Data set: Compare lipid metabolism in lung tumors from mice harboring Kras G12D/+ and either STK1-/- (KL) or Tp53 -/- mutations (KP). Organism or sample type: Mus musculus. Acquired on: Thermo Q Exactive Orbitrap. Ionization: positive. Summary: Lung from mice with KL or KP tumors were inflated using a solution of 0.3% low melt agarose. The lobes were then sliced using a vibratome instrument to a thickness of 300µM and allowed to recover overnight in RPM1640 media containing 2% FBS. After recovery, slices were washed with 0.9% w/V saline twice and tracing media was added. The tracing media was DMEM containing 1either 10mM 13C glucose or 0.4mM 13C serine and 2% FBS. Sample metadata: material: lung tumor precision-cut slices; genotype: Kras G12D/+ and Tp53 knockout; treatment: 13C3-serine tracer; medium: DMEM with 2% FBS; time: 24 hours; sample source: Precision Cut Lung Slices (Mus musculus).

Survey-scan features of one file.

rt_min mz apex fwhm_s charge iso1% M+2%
17.18 577.519 4.0e6 44 1 37 -
17.18 800.744 1.4e6 16 - - -
17.18 1741.511 1.4e6 16 - - -
17.18 819.808 8.6e5 13 1 51 76
17.19 805.760 2.8e6 14 - - -
17.19 904.795 2.4e6 5 - - -
17.19 801.747 1.6e6 13 - - -
17.19 1430.012 1.5e6 13 - - -
17.19 1448.041 1.4e6 11 - - -
17.19 888.793 1.2e6 22 - - -
17.19 1452.997 8.4e5 11 1 61 -
17.20 803.753 2.1e6 12 - - -
17.20 891.803 1.1e6 16 1 42 -
17.20 1432.019 7.2e5 12 - - -
17.21 817.799 8.2e5 15 1 64 -
17.22 795.726 4.3e6 26 - - -
17.22 821.733 2.3e6 14 - - -
17.22 809.773 2.0e6 16 1 65 -
17.22 907.785 2.0e6 14 - - -
17.22 802.750 1.2e6 10 - - -
17.23 890.798 2.8e6 21 - - -
17.23 647.503 2.5e6 16 - - -
17.23 1451.993 1.1e6 8 - - -
17.24 689.606 2.4e6 11 1 30 -
17.24 808.769 1.5e6 17 - - -
17.24 1431.016 1.5e6 11 - - -
17.24 1447.039 1.7e6 10 - - -
17.24 811.779 1.4e6 15 1 50 -
17.24 819.727 9.2e5 15 - - -
17.24 911.738 7.5e5 8 - - -
17.25 909.731 3.0e6 17 - - -
17.25 648.507 1.4e6 18 - - -
17.27 794.723 8.2e6 24 - - -
17.27 724.608 9.7e5 13 - - -
17.27 746.665 8.6e5 10 1 47 -
17.27 849.814 7.2e5 20 - - -
17.27 892.677 7.1e5 11 - - -
17.28 807.766 3.0e6 24 - - -
17.28 910.735 2.3e6 15 - - -
17.29 889.794 5.4e6 24 - - -
17.29 883.786 4.7e6 14 - - -
17.29 841.786 2.1e6 20 1 36 -
17.29 796.730 2.0e6 17 - - -
17.29 885.793 1.2e6 11 - - -
17.29 1029.849 1.0e6 18 1 54 -
17.29 893.824 8.7e5 7 1 58 61
17.29 1068.349 7.1e5 4 1 65 65
17.30 886.784 4.6e6 22 1 62 -
17.30 876.705 2.3e6 13 - - -
17.30 936.801 2.0e6 23 1 62 28
17.30 818.723 1.4e6 18 - - -
17.30 822.736 1.3e6 16 - - -
17.30 838.751 1.2e6 9 - - -
17.30 783.572 7.1e5 4 - - -
17.30 879.777 2.9e6 10 - - -
17.30 939.811 1.7e6 24 - - -
17.31 884.789 1.9e6 10 - - -
17.31 723.605 1.3e6 18 - - -
17.32 858.730 7.5e5 14 1 60 -
17.33 882.784 3.5e6 13 - - -
17.33 873.695 1.3e6 12 - - -
17.35 1028.846 1.1e6 17 - - -
17.36 1026.838 8.6e5 23 - - -
17.37 922.787 2.3e6 2 - - -
17.37 949.725 1.8e6 14 1 78 -
17.37 853.787 1.6e6 3 - - -
17.37 952.735 2.7e6 16 1 35 -
17.38 982.782 1.6e6 17 1 68 -
17.39 910.786 6.9e6 19 1 66 -
17.39 1024.833 2.5e6 28 1 72 -
17.39 902.721 1.7e6 10 1 57 -
17.39 786.660 1.3e6 11 1 55 -
17.39 1033.899 8.6e5 21 1 57 -
17.39 968.710 8.0e5 10 - - -
17.39 875.657 7.1e5 6 - - -
17.40 806.761 2.7e6 24 - - -
17.40 1027.843 1.9e6 15 - - -
17.40 984.896 1.8e6 54 1 77 39
17.40 854.759 1.7e6 17 1 66 -
17.40 979.773 1.4e6 29 1 81 38
17.40 1457.030 1.2e6 15 - - -
17.40 899.709 1.1e6 7 - - -
17.40 961.899 8.6e5 24 1 44 -
17.41 929.757 6.7e6 30 1 70 29
17.41 998.818 6.6e6 18 1 83 43
17.41 933.770 4.0e6 30 - - -
17.41 1002.829 3.3e6 16 1 50 -
17.41 722.665 1.9e6 9 1 49 -
17.41 980.863 1.7e6 24 1 76 -
17.41 988.926 9.7e5 43 - - -
17.41 909.764 9.4e5 15 - - -
17.42 1032.896 1.2e6 26 - - -
17.42 687.628 7.8e5 10 1 54 -
17.45 969.832 8.6e5 27 - - -
17.47 603.535 1.4e6 23 - - -
17.47 934.821 1.2e6 17 - - -
17.47 887.816 1.1e6 14 1 54 -
17.47 867.782 8.7e5 15 - - -
17.48 932.767 7.4e6 31 - - -
17.48 884.806 7.1e6 18 - - -
17.48 997.795 6.4e6 18 1 44 9
17.48 1001.827 5.4e6 19 - - -
17.48 934.773 1.4e6 24 - - -
17.48 836.676 1.3e6 7 1 62 24
17.48 946.736 1.1e6 28 1 43 -
17.48 889.762 7.5e5 15 1 61 -
17.49 994.786 4.1e6 23 1 77 36
17.49 960.895 1.3e6 26 - - -
17.50 748.681 1.1e6 13 - - -
17.50 959.780 7.7e5 17 - - -
17.51 1649.447 9.9e5 19 - - -
17.51 1474.057 9.8e5 18 - - -
17.51 957.820 8.8e5 15 - - -
17.52 945.732 1.7e6 30 - - -
17.53 885.808 4.1e6 17 1 30 -
17.53 1648.447 1.2e6 18 - - -
17.54 1473.053 1.3e6 14 - - -
17.54 935.823 7.8e5 16 - - -
17.55 956.766 5.7e6 20 - - -
17.55 724.527 8.2e5 15 - - -
17.55 1430.387 8.2e5 9 - - -
17.56 762.660 3.1e6 13 1 46 -
17.58 1424.391 2.4e6 12 - - -
17.58 865.796 5.1e6 15 - - -
17.58 1425.392 3.5e6 12 1 104 86
17.58 957.769 3.5e6 23 - - -
17.58 972.741 1.7e6 21 1 52 20
17.58 1456.026 1.1e6 16 - - -
17.58 1647.449 8.9e5 13 - - -
17.59 863.789 2.5e6 16 - - -
17.59 970.734 2.3e6 19 - - -
17.59 933.868 1.1e6 20 - - -
17.60 867.803 1.1e6 14 - - -
17.60 991.826 1.0e6 23 1 56 -
17.60 782.723 1.0e6 16 1 62 -
17.61 958.823 8.6e5 20 - - -
17.62 864.766 8.6e5 10 1 51 -
17.62 931.844 7.3e5 21 - - -
17.64 862.786 4.2e6 17 - - -
17.64 933.801 2.0e6 10 - - -
17.65 969.730 3.4e6 21 - - -
17.65 866.800 2.8e6 14 - - -
17.65 669.637 2.3e6 12 - - -
17.65 856.776 2.1e6 14 - - -
17.65 990.824 1.2e6 25 - - -
17.65 864.792 9.7e5 14 - - -
17.65 993.833 8.8e5 16 - - -
17.65 971.739 8.5e5 21 - - -
17.66 932.865 1.5e6 18 - - -
17.67 930.791 6.7e6 12 1 70 27
17.67 668.634 5.3e6 12 - - -
17.67 968.770 2.6e6 11 - - -
17.67 857.779 1.6e6 12 - - -
17.67 925.728 9.4e5 12 - - -
17.68 971.780 4.2e6 11 1 58 22
17.68 823.749 2.5e6 10 1 56 17
17.68 955.835 1.7e6 14 1 49 -
17.68 820.739 1.6e6 12 1 57 -
17.68 848.752 1.5e6 10 - - -
17.68 928.737 1.4e6 14 - - -
17.69 905.757 1.9e6 12 - - -
17.69 706.707 8.1e5 9 - - -
17.69 934.803 7.9e5 12 1 48 -
17.69 623.503 7.2e5 12 - - -
17.70 844.739 2.3e6 12 1 66 26
17.71 847.749 3.1e6 12 - - -
17.71 969.772 1.9e6 11 1 47 -
17.71 872.770 1.6e6 13 - - -
17.71 935.747 8.9e5 10 1 89 -
17.71 673.589 3.1e6 12 1 53 16
17.71 885.731 1.0e6 12 1 61 -
17.71 926.730 7.1e5 13 - - -
17.72 908.767 1.3e6 13 - - -
17.85 734.570 8.3e6 6 1 44 9
17.85 732.555 2.3e6 10 - - -
17.85 758.570 1.8e6 9 1 41 -
17.85 760.586 1.8e6 8 1 41 -
17.85 718.575 1.3e6 7 1 38 -
17.85 782.570 1.1e6 7 1 40 -
17.85 786.602 7.7e5 7 1 36 -
17.85 756.553 7.1e5 6 1 47 -
17.85 811.670 7.0e5 9 - - -
17.87 815.701 1.2e6 9 1 56 23
17.88 706.539 1.5e6 10 1 43 -
17.88 813.685 1.5e6 9 1 53 -
17.91 733.558 8.3e5 10 - - -
17.92 703.576 9.7e5 9 1 48 -
17.99 788.545 2.9e6 16 1 57 -
17.99 837.548 1.8e6 15 - - -
17.99 874.654 9.8e5 47 - - -
17.99 605.551 7.1e5 17 1 44 10
17.99 762.529 1.6e6 16 1 48 14
17.99 834.526 1.4e6 18 1 54 -
18.00 793.570 1.9e6 16 1 36 10
18.00 839.555 1.6e6 15 1 32 -
18.01 836.545 2.9e6 15 - - -
18.01 815.554 1.8e6 15 1 33 11
18.01 840.575 8.5e5 16 1 59 17
18.01 838.558 7.8e5 14 - - -
18.01 784.513 7.1e5 15 1 57 -
18.02 810.528 7.6e5 16 1 63 -
18.27 734.571 1.7e6 2 1 43 10
18.27 732.556 1.3e6 2 1 46 -
18.27 706.540 9.9e5 2 1 39 9
